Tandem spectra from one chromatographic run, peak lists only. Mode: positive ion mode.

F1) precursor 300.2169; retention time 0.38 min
{136.9400, 1000}
{202.9687, 50}
{218.9431, 332}
{258.9576, 72}

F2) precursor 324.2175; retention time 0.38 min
{112.8955, 177}
{114.8926, 208}
{150.9767, 79}
{160.0338, 131}
{166.9518, 49}
{167.0333, 97}
{168.9448, 56}
{183.0041, 206}
{226.1041, 135}
{241.9992, 138}
{242.0781, 1000}
{248.7805, 51}
{250.7772, 51}
{324.2155, 459}

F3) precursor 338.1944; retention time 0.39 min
{112.8951, 341}
{114.8927, 1000}
{116.8910, 434}
{156.0416, 370}
{158.0385, 168}
{174.0021, 128}
{238.8786, 150}
{254.8565, 131}
{256.0150, 208}
{256.8510, 892}
{262.7604, 157}
{262.9200, 108}
{264.7544, 241}
{338.1938, 821}

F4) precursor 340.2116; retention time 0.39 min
{104.9928, 87}
{114.8938, 95}
{116.8915, 96}
{160.8981, 68}
{176.0090, 225}
{176.0650, 236}
{176.8738, 91}
{183.0041, 111}
{208.0148, 186}
{242.0784, 438}
{247.1663, 49}
{258.9575, 209}
{322.2037, 88}
{340.2096, 1000}

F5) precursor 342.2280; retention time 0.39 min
{96.9221, 477}
{112.8953, 271}
{120.9655, 72}
{178.0237, 46}
{202.9700, 45}
{244.7849, 45}
{244.9558, 49}
{260.9281, 1000}
{268.8304, 163}
{301.1390, 105}
{324.2149, 43}
{342.2278, 51}

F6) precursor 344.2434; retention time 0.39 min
{96.9230, 115}
{98.9191, 361}
{112.8946, 541}
{114.8933, 359}
{180.9651, 160}
{246.7831, 138}
{251.2042, 203}
{261.9301, 161}
{262.7586, 139}
{262.9243, 1000}
{268.8309, 136}
{270.8297, 355}
{326.2350, 232}
{344.2452, 264}

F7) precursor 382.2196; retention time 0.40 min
{112.8957, 73}
{120.9659, 89}
{136.9400, 1000}
{202.9687, 314}
{218.9431, 674}
{284.8064, 75}
{284.9724, 507}
{300.9470, 876}

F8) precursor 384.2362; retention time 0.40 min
{136.9398, 933}
{137.9426, 374}
{138.9383, 1000}
{202.9689, 344}
{218.9418, 379}
{219.9462, 255}
{220.9405, 729}
{284.9720, 443}
{285.9760, 379}
{286.8026, 421}
{286.9713, 321}
{301.9481, 681}
{302.9442, 975}
{384.2340, 612}

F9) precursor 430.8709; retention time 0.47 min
{136.9396, 822}
{234.9167, 1000}
{332.8938, 767}
{430.8728, 84}

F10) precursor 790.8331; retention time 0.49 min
{136.9400, 199}
{234.9167, 466}
{316.9188, 659}
{332.8934, 508}
{414.9024, 357}
{496.8985, 310}
{512.8732, 487}
{594.7882, 362}
{594.8786, 654}
{610.7716, 230}
{610.8585, 574}
{626.8383, 372}
{760.8138, 205}
{790.8286, 1000}

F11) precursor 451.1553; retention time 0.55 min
{144.9268, 26}
{175.0138, 39}
{331.1265, 27}
{331.1430, 27}
{352.8900, 83}
{353.0756, 64}
{368.8638, 52}
{391.1082, 95}
{391.1266, 29}
{391.1517, 29}
{395.1053, 53}
{415.3131, 40}
{433.2530, 31}
{451.1584, 1000}

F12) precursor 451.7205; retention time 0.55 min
{123.0796, 288}
{273.1819, 645}
{354.0880, 245}
{369.9395, 1000}
{415.3051, 795}
{416.3098, 398}

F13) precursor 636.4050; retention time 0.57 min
{141.0176, 103}
{201.1632, 39}
{219.1733, 68}
{245.1925, 55}
{407.3320, 334}
{425.3407, 751}
{443.3535, 130}
{455.1751, 47}
{565.3578, 55}
{577.1215, 53}
{583.3610, 234}
{601.3740, 159}
{619.3779, 85}
{636.4127, 1000}

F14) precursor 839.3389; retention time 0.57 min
{425.1364, 280}
{453.1675, 1000}
{839.3404, 124}

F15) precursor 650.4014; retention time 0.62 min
{119.0863, 61}
{219.1736, 613}
{415.2103, 142}
{454.1687, 70}
{650.4020, 1000}

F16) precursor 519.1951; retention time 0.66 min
{437.1928, 1000}
{519.1945, 109}

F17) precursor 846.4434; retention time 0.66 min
{119.0852, 132}
{281.1374, 64}
{415.2110, 1000}
{432.2376, 486}
{846.4415, 237}

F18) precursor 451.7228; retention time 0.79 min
{197.1880, 385}
{239.1482, 761}
{331.1305, 382}
{332.1320, 1000}
{387.1899, 508}
{388.1969, 652}
{391.1862, 399}
{392.1672, 799}
{395.1013, 513}
{396.1031, 771}
{411.1783, 426}
{434.1576, 975}
{434.8867, 505}
{435.3644, 539}

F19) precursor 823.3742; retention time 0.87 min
{409.1726, 280}
{437.1920, 1000}
{438.1969, 59}
{439.1987, 42}
{453.1660, 126}
{454.1700, 53}
{455.1656, 100}
{823.3781, 543}

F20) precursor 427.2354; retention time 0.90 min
{59.0623, 342}
{89.0602, 22}
{119.0845, 138}
{133.0866, 61}
{177.1122, 27}
{283.1753, 42}
{284.1793, 29}
{340.2053, 31}
{345.2374, 38}
{367.2059, 41}
{409.2969, 31}
{409.3203, 59}
{410.3176, 110}
{427.2364, 1000}

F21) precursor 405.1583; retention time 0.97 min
{175.0150, 204}
{293.0345, 187}
{332.1238, 57}
{345.2332, 83}
{349.0967, 1000}
{388.2539, 135}
{405.1606, 900}

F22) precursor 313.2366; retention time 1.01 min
{91.0554, 819}
{149.0235, 1000}
{205.0862, 186}
{313.2364, 40}

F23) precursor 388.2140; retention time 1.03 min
{100.1125, 50}
{126.0232, 75}
{129.0531, 97}
{163.0734, 133}
{175.0144, 158}
{231.0758, 86}
{241.1757, 87}
{259.0708, 55}
{259.1985, 81}
{315.1336, 503}
{321.2442, 67}
{371.1985, 1000}
{371.3148, 255}
{388.2117, 638}

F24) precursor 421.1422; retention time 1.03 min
{104.9911, 19}
{256.9630, 34}
{257.0040, 44}
{261.1455, 29}
{262.9829, 39}
{298.8893, 31}
{314.0094, 43}
{318.2837, 16}
{326.0461, 16}
{338.9619, 129}
{359.1904, 104}
{361.2100, 69}
{379.2124, 24}
{421.1432, 1000}

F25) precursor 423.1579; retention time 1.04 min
{145.0998, 8}
{265.2129, 13}
{350.1062, 14}
{359.1944, 6}
{365.1394, 8}
{377.3409, 6}
{391.2859, 26}
{405.1668, 7}
{405.3188, 16}
{406.1679, 17}
{423.1550, 1000}

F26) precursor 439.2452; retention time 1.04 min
{117.0725, 55}
{119.0853, 828}
{133.0637, 108}
{240.1507, 55}
{261.1112, 425}
{263.1209, 47}
{305.1718, 96}
{319.1574, 91}
{368.2993, 96}
{379.3072, 85}
{386.3081, 197}
{421.2606, 90}
{421.3111, 90}
{439.2487, 1000}

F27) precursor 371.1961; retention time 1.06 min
{59.0624, 654}
{111.0444, 36}
{129.0546, 178}
{175.0151, 357}
{185.1316, 46}
{203.1411, 33}
{231.0786, 54}
{241.1771, 33}
{259.0721, 76}
{268.2632, 286}
{293.1772, 45}
{315.1357, 706}
{353.2454, 54}
{371.1985, 1000}

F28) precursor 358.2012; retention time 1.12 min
{149.0242, 220}
{225.1487, 120}
{239.0773, 139}
{256.9638, 1000}
{263.2355, 154}
{274.9753, 252}
{291.2325, 111}
{298.9519, 205}
{309.2035, 122}
{309.2430, 287}
{313.1443, 345}
{313.1577, 142}
{341.0945, 587}
{358.2052, 887}

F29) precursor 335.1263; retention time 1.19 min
{89.0614, 42}
{137.0946, 18}
{141.1663, 7}
{195.1245, 6}
{214.9520, 22}
{253.1440, 19}
{256.9630, 18}
{335.1248, 1000}

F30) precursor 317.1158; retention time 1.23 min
{134.1050, 37}
{149.1357, 17}
{159.1161, 17}
{196.9511, 26}
{214.9545, 23}
{246.2287, 25}
{256.2572, 29}
{256.9639, 243}
{274.9761, 30}
{281.2649, 23}
{282.2130, 31}
{282.2480, 123}
{300.2608, 32}
{317.1147, 1000}

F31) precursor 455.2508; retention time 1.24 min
{59.0619, 270}
{119.0854, 303}
{133.0668, 39}
{251.1470, 43}
{256.2121, 49}
{366.3238, 666}
{373.1709, 79}
{383.3306, 40}
{384.3345, 451}
{397.2056, 41}
{402.3484, 55}
{420.3575, 105}
{453.7086, 58}
{455.2466, 1000}

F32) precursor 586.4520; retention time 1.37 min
{89.0616, 20}
{133.0855, 46}
{175.0961, 23}
{177.1107, 35}
{184.0709, 87}
{199.2098, 19}
{371.2263, 19}
{415.2539, 172}
{423.1779, 30}
{445.2282, 29}
{504.2998, 41}
{527.2181, 68}
{569.4268, 67}
{586.4493, 1000}

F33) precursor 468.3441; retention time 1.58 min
{89.0614, 108}
{104.1082, 46}
{133.0861, 200}
{177.1116, 120}
{239.1480, 43}
{283.1747, 1000}
{451.3623, 247}
{468.3439, 349}

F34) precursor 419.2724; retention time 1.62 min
{85.1029, 24}
{149.0235, 86}
{275.1647, 34}
{321.2143, 28}
{339.2858, 38}
{359.2057, 58}
{363.1749, 10}
{373.3035, 10}
{377.2185, 10}
{419.2740, 1000}

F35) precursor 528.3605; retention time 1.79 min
{104.1075, 81}
{161.0183, 21}
{339.2925, 53}
{345.2992, 18}
{425.2643, 48}
{469.2907, 418}
{487.2031, 23}
{498.7838, 18}
{504.3453, 24}
{528.3641, 1000}

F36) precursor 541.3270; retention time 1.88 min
{104.1072, 95}
{219.1736, 44}
{240.1009, 30}
{316.9493, 18}
{321.2082, 21}
{339.2915, 30}
{457.2068, 48}
{475.2189, 28}
{501.2300, 17}
{504.2753, 23}
{504.3460, 107}
{511.7914, 37}
{512.2913, 32}
{541.3281, 1000}

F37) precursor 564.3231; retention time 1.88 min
{100.1117, 143}
{104.1094, 44}
{133.0638, 22}
{220.1247, 144}
{223.1494, 73}
{235.1472, 278}
{237.1629, 80}
{313.1371, 54}
{331.1472, 162}
{413.1949, 110}
{465.2171, 134}
{505.2326, 75}
{547.2851, 112}
{564.3214, 1000}

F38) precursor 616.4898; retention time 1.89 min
{89.0601, 21}
{133.0858, 52}
{134.0898, 18}
{135.0910, 10}
{177.1126, 19}
{178.1144, 14}
{221.1391, 10}
{372.2257, 11}
{415.2535, 22}
{416.2567, 103}
{417.2567, 132}
{599.3978, 11}
{599.4589, 16}
{616.4890, 1000}

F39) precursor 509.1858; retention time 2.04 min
{104.1098, 32}
{184.0750, 51}
{223.0525, 220}
{327.2024, 74}
{335.1802, 28}
{379.1015, 30}
{389.1948, 166}
{393.0821, 111}
{397.0611, 94}
{451.2176, 91}
{453.1199, 328}
{492.2176, 103}
{492.3448, 80}
{509.1855, 1000}

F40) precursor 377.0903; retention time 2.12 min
{89.0616, 127}
{133.0878, 130}
{147.0210, 74}
{151.0973, 65}
{175.0169, 60}
{195.1225, 498}
{215.1430, 80}
{223.0505, 113}
{256.9641, 781}
{274.9727, 155}
{279.1154, 48}
{295.1951, 174}
{321.0291, 289}
{377.0915, 1000}

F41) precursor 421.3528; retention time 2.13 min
{89.0612, 130}
{133.0854, 259}
{177.1095, 80}
{239.1486, 1000}
{314.0021, 62}
{320.1946, 51}
{325.0331, 49}
{339.2845, 50}
{361.2210, 133}
{361.2511, 50}
{379.2257, 72}
{389.3387, 52}

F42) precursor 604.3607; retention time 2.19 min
{74.0976, 152}
{146.9813, 8}
{307.1180, 11}
{341.3045, 41}
{368.1577, 9}
{386.1770, 15}
{397.2238, 9}
{441.3160, 10}
{487.2766, 75}
{531.2819, 11}
{546.3508, 181}
{587.4594, 8}
{602.3768, 23}
{604.3617, 1000}

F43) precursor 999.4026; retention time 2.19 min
{455.1339, 142}
{511.1961, 652}
{943.3425, 27}
{999.4100, 1000}

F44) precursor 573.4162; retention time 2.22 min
{453.1833, 463}
{471.1906, 137}
{513.2001, 37}
{532.1680, 74}
{573.4147, 1000}

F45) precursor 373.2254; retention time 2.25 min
{235.1467, 159}
{264.2458, 150}
{283.2648, 105}
{284.2684, 313}
{295.1936, 1000}
{306.2514, 133}
{313.2081, 386}
{314.9245, 47}
{320.3061, 80}
{355.2153, 67}
{355.2496, 50}
{356.1095, 134}
{356.2922, 123}
{373.2307, 359}

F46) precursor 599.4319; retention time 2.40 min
{104.1091, 79}
{217.0552, 109}
{219.1718, 63}
{261.0424, 166}
{279.0542, 88}
{313.2753, 55}
{321.2137, 183}
{377.0909, 66}
{479.1991, 89}
{507.2988, 122}
{524.3682, 82}
{539.1945, 75}
{545.4020, 492}
{599.4334, 1000}

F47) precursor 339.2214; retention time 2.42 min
{279.2322, 64}
{307.2617, 127}
{321.2110, 1000}
{321.2787, 42}
{339.2210, 170}

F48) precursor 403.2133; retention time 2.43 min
{284.2659, 21}
{321.2105, 393}
{339.2234, 141}
{343.1838, 17}
{343.2034, 46}
{350.3102, 17}
{361.1993, 29}
{362.2367, 18}
{385.3326, 24}
{403.2130, 1000}

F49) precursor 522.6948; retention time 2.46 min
{59.0628, 58}
{86.0963, 49}
{104.1081, 128}
{125.0032, 51}
{184.0731, 1000}
{339.2874, 43}
{403.2111, 682}
{504.3452, 151}
{506.3637, 79}

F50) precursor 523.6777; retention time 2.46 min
{86.0983, 45}
{104.1082, 281}
{125.0002, 64}
{184.0737, 1000}
{258.1103, 42}
{341.3057, 86}
{506.3609, 571}

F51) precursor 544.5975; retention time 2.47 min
{104.1070, 518}
{146.9820, 84}
{162.9465, 79}
{184.0731, 146}
{342.3035, 154}
{459.2183, 91}
{485.2634, 1000}
{487.2788, 156}
{506.3610, 259}
{507.3618, 151}
{508.3652, 135}
{509.3667, 80}
{514.8099, 278}
{527.3337, 97}

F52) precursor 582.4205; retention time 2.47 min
{184.0738, 110}
{341.3058, 56}
{441.7641, 74}
{487.2788, 135}
{506.3596, 49}
{524.3709, 1000}
{582.4218, 168}

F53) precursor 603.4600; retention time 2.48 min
{219.1741, 65}
{321.2100, 1000}
{339.2202, 249}
{546.3537, 52}
{603.4619, 704}

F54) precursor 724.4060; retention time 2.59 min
{88.0766, 1000}
{88.1130, 983}
{581.2455, 71}
{637.3048, 131}

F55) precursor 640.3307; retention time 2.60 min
{339.0288, 56}
{395.0912, 57}
{527.1859, 157}
{528.1885, 227}
{583.2487, 299}
{584.2515, 1000}

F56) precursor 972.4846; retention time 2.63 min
{581.2433, 132}
{637.3058, 1000}
{638.3089, 198}
{654.3319, 270}
{655.3345, 54}
{972.4811, 183}

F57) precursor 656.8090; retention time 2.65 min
{525.1765, 102}
{527.1863, 55}
{528.1857, 40}
{581.2411, 393}
{582.2437, 124}
{583.2466, 200}
{584.2505, 307}
{637.3030, 1000}
{638.3075, 235}
{639.3101, 371}
{640.3121, 977}
{654.3295, 138}
{656.8090, 187}

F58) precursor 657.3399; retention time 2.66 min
{527.1843, 48}
{528.1888, 76}
{581.2435, 129}
{582.2451, 108}
{583.2477, 139}
{584.2512, 371}
{637.3039, 279}
{638.3074, 308}
{639.3126, 78}
{640.3134, 1000}

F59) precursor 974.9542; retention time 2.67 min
{581.2419, 129}
{637.3051, 1000}
{638.3098, 197}
{654.3311, 167}
{659.2863, 740}
{660.2880, 147}
{974.9594, 581}

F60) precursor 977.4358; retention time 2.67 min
{659.2881, 1000}
{660.2922, 212}
{977.4374, 751}

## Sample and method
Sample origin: Ovis aries
Treatment: gestational BPA
Material: plasma
Dose: low
Data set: Metabolomics Workbench ST000686 - GNPS - Lipodomics and Gestational bisphenol A (BPA) exposure
